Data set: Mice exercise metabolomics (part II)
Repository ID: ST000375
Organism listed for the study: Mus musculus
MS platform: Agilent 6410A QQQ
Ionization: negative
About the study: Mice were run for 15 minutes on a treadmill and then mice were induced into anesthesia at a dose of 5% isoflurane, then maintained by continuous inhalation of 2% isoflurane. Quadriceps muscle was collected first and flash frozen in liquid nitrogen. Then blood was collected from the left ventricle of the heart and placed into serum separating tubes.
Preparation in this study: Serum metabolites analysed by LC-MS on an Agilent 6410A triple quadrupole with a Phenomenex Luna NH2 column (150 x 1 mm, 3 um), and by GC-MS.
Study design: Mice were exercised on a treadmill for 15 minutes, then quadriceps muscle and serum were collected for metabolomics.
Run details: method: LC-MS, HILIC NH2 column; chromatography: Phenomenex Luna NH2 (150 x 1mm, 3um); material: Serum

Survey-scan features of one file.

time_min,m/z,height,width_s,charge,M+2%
1.77,113.032,2.1e3,15,-,-
1.77,597.367,1.4e3,15,-,-
1.77,359.152,1.3e3,6,-,-
1.79,83.057,2.3e3,13,-,-
1.81,238.090,1.6e3,19,-,-
1.81,341.118,1.4e3,12,-,-
1.81,423.276,1.3e3,8,-,-
1.82,155.036,2.2e3,8,-,-
1.82,448.273,1.4e3,20,-,-
1.84,145.013,2.3e3,11,-,-
1.84,115.012,1.8e3,19,-,-
1.84,281.045,1.3e3,11,-,-
1.86,465.292,1.6e3,12,-,-
1.86,94.988,1.5e3,16,-,-
1.86,176.986,1.5e3,5,-,-
1.87,450.295,1.4e3,13,-,-
1.87,176.938,1.2e3,23,-,-
1.89,103.011,1.9e3,7,-,-
1.89,163.045,1.3e3,12,-,-
1.91,475.310,2.0e3,15,-,-
1.91,404.242,1.4e3,36,-,-
1.92,407.277,1.9e3,12,-,-
1.92,261.133,1.6e3,9,-,-
1.92,310.912,1.6e3,21,-,-
1.92,599.381,1.4e3,24,1,-
1.92,406.254,1.4e3,39,-,-
1.94,347.209,1.9e3,6,-,-
1.96,91.029,1.6e3,9,-,-
1.96,463.293,1.5e3,16,-,-
1.96,277.132,1.3e3,6,-,-
1.97,461.297,2.4e3,24,-,-
1.97,418.256,1.2e3,24,-,-
1.99,304.177,1.7e3,26,-,-
1.99,90.993,1.5e3,8,-,-
1.99,299.059,1.3e3,7,-,-
1.99,391.239,1.3e3,11,-,-
1.99,389.295,1.2e3,11,-,-
2.01,61.996,2.0e3,15,-,-
2.01,187.982,1.5e3,20,-,-
2.01,208.945,1.4e3,5,-,-
2.02,197.011,1.9e3,16,-,-
2.02,361.198,1.6e3,10,-,-
2.02,333.162,1.3e3,9,-,-
2.02,489.294,1.3e3,21,-,-
2.02,359.187,1.2e3,8,-,-
2.04,185.097,1.9e3,10,-,-
2.04,200.998,1.7e3,14,-,-
2.04,247.077,1.7e3,7,-,-
2.04,318.159,1.4e3,20,-,-
2.04,225.169,1.3e3,12,-,-
2.06,185.093,2.2e3,11,-,-
2.06,233.059,2.1e3,12,-,-
2.06,389.201,1.3e3,9,-,-
2.06,120.027,1.3e3,11,-,-
2.07,209.077,2.0e3,18,-,-
2.07,257.082,1.6e3,6,-,-
2.07,143.079,1.4e3,7,-,-
2.07,489.303,1.3e3,16,-,-
2.07,363.207,1.2e3,14,-,-
2.09,473.294,2.2e3,52,-,-
2.09,463.284,1.6e3,11,-,-
2.11,407.272,1.6e3,6,-,-
2.11,235.117,1.4e3,6,-,-
2.12,448.280,1.4e3,25,-,-
2.17,269.255,2.1e3,20,-,-
2.17,210.986,1.2e3,4,-,-
2.19,253.224,2.5e3,8,-,-
2.19,265.156,2.2e3,20,-,-
2.19,137.945,1.3e3,58,-,-
2.21,167.013,1.4e3,17,-,-
2.22,238.090,2.0e3,19,-,-
2.22,145.022,2.0e3,21,-,-
2.22,215.133,1.5e3,10,-,-
2.22,139.084,1.5e3,33,-,-
2.22,143.043,1.4e3,30,-,-
2.22,143.076,1.4e3,17,-,-
2.24,235.061,1.2e3,6,-,-
2.26,174.067,2.4e3,40,-,-
2.26,94.990,2.3e3,17,-,-
2.26,180.993,2.2e3,12,-,-
2.27,727.996,1.7e3,41,-,-
2.27,281.039,1.3e3,9,-,-
2.29,217.108,1.4e3,8,-,-
2.29,176.936,1.4e3,26,-,-
2.29,235.113,1.3e3,16,-,-
2.31,171.104,2.0e3,7,-,-
2.34,233.055,2.0e3,18,-,-
2.34,304.177,1.3e3,34,-,-
2.36,269.950,1.2e3,10,-,-
2.37,171.108,1.9e3,18,-,-
2.37,237.047,1.4e3,7,-,-
2.39,293.181,2.0e3,14,-,-
2.41,331.002,1.8e3,28,-,-
2.41,998.016,1.6e3,38,-,-
2.41,272.939,1.2e3,27,-,-
2.42,289.114,2.0e3,8,-,-
2.42,192.970,1.5e3,20,-,-
2.42,254.917,1.5e3,15,-,-
2.42,179.043,1.3e3,19,-,-
2.44,143.078,1.6e3,27,-,-
